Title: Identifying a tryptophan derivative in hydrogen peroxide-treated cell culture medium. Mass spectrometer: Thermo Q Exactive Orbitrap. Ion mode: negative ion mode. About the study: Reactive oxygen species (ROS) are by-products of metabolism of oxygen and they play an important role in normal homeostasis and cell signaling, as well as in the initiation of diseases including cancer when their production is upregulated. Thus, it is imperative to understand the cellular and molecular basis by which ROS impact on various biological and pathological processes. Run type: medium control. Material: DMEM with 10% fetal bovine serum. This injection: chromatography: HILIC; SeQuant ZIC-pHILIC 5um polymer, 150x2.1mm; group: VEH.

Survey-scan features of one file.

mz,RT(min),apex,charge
279.233,2.75,1.6e6,1
305.176,2.78,8.2e5,1
253.217,2.78,5.9e5,1
326.307,2.78,4.5e5,1
447.135,2.78,2.7e5,1
374.245,2.78,2.2e5,1
227.201,2.80,1.9e6,1
257.176,2.80,8.0e5,1
298.275,2.80,7.3e5,1
248.080,2.80,3.5e5,2
295.228,2.80,2.7e5,1
277.145,2.80,2.3e5,1
293.176,2.84,6.9e6,1
236.105,2.84,4.4e5,-
221.154,2.84,3.2e5,1
299.202,2.86,1.3e6,1
199.170,2.86,9.8e5,1
303.233,2.86,6.5e5,1
309.171,2.86,2.9e5,1
385.166,2.86,2.1e5,1
219.175,2.92,3.2e5,1
171.138,2.94,6.2e5,1
157.123,3.02,1.7e6,1
165.040,3.07,1.4e6,1
143.107,3.14,6.3e5,1
305.118,3.14,4.7e5,1
182.009,3.16,5.0e5,1
242.176,3.20,6.2e5,1
129.091,3.27,4.9e5,1
187.006,3.27,2.9e5,1
199.076,3.34,7.5e6,1
164.977,3.34,1.3e6,1
93.033,3.34,7.8e5,1
194.988,3.34,4.0e5,-
193.099,3.36,6.5e5,-
207.012,3.36,3.2e5,-
129.055,3.39,8.8e6,1
115.075,3.39,1.2e6,1
237.134,3.39,2.2e5,-
135.075,3.39,2.1e5,-
112.962,3.44,2.9e5,-
166.053,3.49,1.0e6,-
146.024,3.51,6.1e5,1
112.984,3.56,1.1e8,1
68.995,3.56,8.5e6,1
174.985,3.56,1.1e6,1
112.962,3.58,1.2e6,-
106.020,3.58,2.7e5,-
213.963,3.58,2.6e5,-
106.060,3.60,2.3e5,-
106.020,3.69,2.7e5,-
113.007,3.71,2.3e5,-
121.028,3.73,1.5e6,1
150.001,3.77,2.8e6,1
68.013,3.82,5.0e5,-
92.021,3.84,4.9e5,-
91.021,3.86,1.1e7,-
74.990,3.86,4.4e5,-
93.000,3.86,3.8e5,-
93.018,3.86,3.5e5,-
165.978,3.93,3.9e6,1
92.024,3.93,1.6e6,-
106.020,3.93,3.6e5,-
96.056,3.93,3.2e5,-
106.060,3.93,2.3e5,-
82.040,4.04,1.4e6,1
111.055,4.04,5.0e5,-
106.059,4.04,2.5e5,-
115.039,4.09,4.5e5,-
106.060,4.15,2.9e5,1
82.029,4.24,3.5e5,-
116.024,4.24,2.8e5,-
101.060,4.27,4.9e5,-
116.933,4.27,4.9e5,-
114.935,4.30,1.1e6,-
123.901,4.30,4.4e5,-
105.935,4.34,2.3e5,-
121.028,4.45,3.4e5,1
106.020,4.47,2.9e5,-
106.059,4.47,2.3e5,-
121.040,4.59,7.1e5,1
165.077,4.76,4.6e5,-
106.020,4.82,2.7e5,-
106.020,4.88,2.7e5,-
106.059,4.95,2.6e5,-
106.060,5.01,2.3e5,-
87.044,5.15,5.3e5,1
157.051,5.17,9.5e5,-
122.035,5.17,9.1e5,-
138.066,5.17,6.2e5,-
198.078,5.17,5.0e5,-
173.082,5.17,4.9e5,-
90.009,5.17,4.7e5,1
202.073,5.17,3.8e5,1
82.029,5.17,3.7e5,-
97.040,5.17,3.5e5,-
106.020,5.17,3.1e5,-
184.062,5.17,3.1e5,-
161.046,5.17,3.0e5,-
106.060,5.17,2.8e5,-
200.094,5.17,2.7e5,1
191.093,5.17,2.2e5,1
185.083,5.17,2.2e5,1
137.035,5.17,2.1e5,-
133.991,5.31,3.7e5,-
82.029,5.36,2.6e5,-
106.059,5.45,2.3e5,-
166.017,5.62,4.0e6,1
134.046,5.89,5.6e5,1
87.008,5.95,3.6e5,-
218.103,6.10,2.0e6,1
82.029,6.19,2.5e5,-
73.028,6.21,1.4e6,1
110.975,6.21,5.1e5,-
124.006,6.27,4.2e5,-
134.046,6.27,2.5e5,-
93.000,6.52,2.2e5,-
90.009,6.60,2.1e5,-
82.953,6.64,5.0e5,-
164.034,6.69,5.9e5,-
114.029,6.72,2.9e5,-
309.068,6.76,2.2e5,1
164.071,6.84,9.0e6,1
174.098,6.84,3.0e6,-
338.037,6.86,3.4e5,-
89.008,6.86,2.6e5,-
199.037,6.91,3.5e5,1
89.038,6.93,3.7e5,-
131.035,6.95,4.7e5,-
92.033,7.01,8.6e5,-
172.957,7.03,2.1e6,-
154.946,7.03,3.3e5,-
89.023,7.05,3.3e7,1
288.986,7.05,2.7e5,-
232.924,7.07,2.8e5,-
187.041,7.14,1.3e6,-
89.008,7.14,3.4e5,-
221.012,7.14,3.1e5,-
186.045,7.14,3.0e5,-
131.035,7.19,2.7e5,-
96.976,7.19,2.1e5,-
304.053,7.28,2.1e5,1
187.041,7.34,8.6e5,-
130.086,7.36,1.2e7,1
137.103,7.38,2.6e6,-
307.017,7.38,4.7e5,1
133.051,7.41,1.2e7,-
128.034,7.41,1.5e6,1
131.044,7.41,2.4e5,-
132.048,7.43,4.2e5,-
155.033,7.43,2.7e5,-
134.048,7.43,2.6e5,-
235.953,7.56,7.8e5,-
267.073,7.64,4.4e5,1
146.965,7.67,3.6e6,-
209.948,7.67,1.7e6,1
225.926,7.67,2.1e5,-
130.086,7.77,1.0e7,1
137.103,7.77,2.2e6,-
313.931,7.81,2.1e5,-
131.035,7.93,3.7e5,-
149.046,7.93,2.6e5,-
146.045,7.99,2.8e6,1
154.057,8.02,2.0e6,-
322.009,8.04,2.5e5,1
328.023,8.04,2.1e5,1
203.082,8.06,1.1e6,1
132.056,8.21,7.9e5,-
145.051,8.21,6.5e5,-
163.062,8.21,5.4e5,1
91.029,8.21,5.1e5,-
131.035,8.21,4.7e5,-
121.051,8.21,3.5e5,1
136.051,8.21,3.4e5,1
122.035,8.21,3.0e5,1
82.040,8.21,3.0e5,-
157.051,8.21,2.5e5,1
159.067,8.21,2.4e5,1
171.067,8.21,2.1e5,-
134.035,8.21,2.1e5,-
118.040,8.21,2.1e5,-
81.045,8.21,2.1e5,-
130.040,8.21,2.1e5,1
126.904,8.28,1.1e6,-
100.985,8.53,5.0e5,-
131.035,8.56,2.4e5,-
173.957,8.60,2.8e5,-
172.957,8.62,3.0e6,-
154.946,8.62,4.9e5,-
76.969,8.62,3.0e5,-
94.979,8.65,6.5e6,-
95.979,8.65,3.5e5,-
131.035,8.65,2.8e5,-
116.071,8.87,7.1e6,1
122.084,8.87,1.5e6,-
117.074,8.87,3.6e5,1
119.072,9.12,1.5e6,-
120.069,9.12,9.1e5,-
114.055,9.12,4.4e5,-
117.065,9.12,3.7e5,-
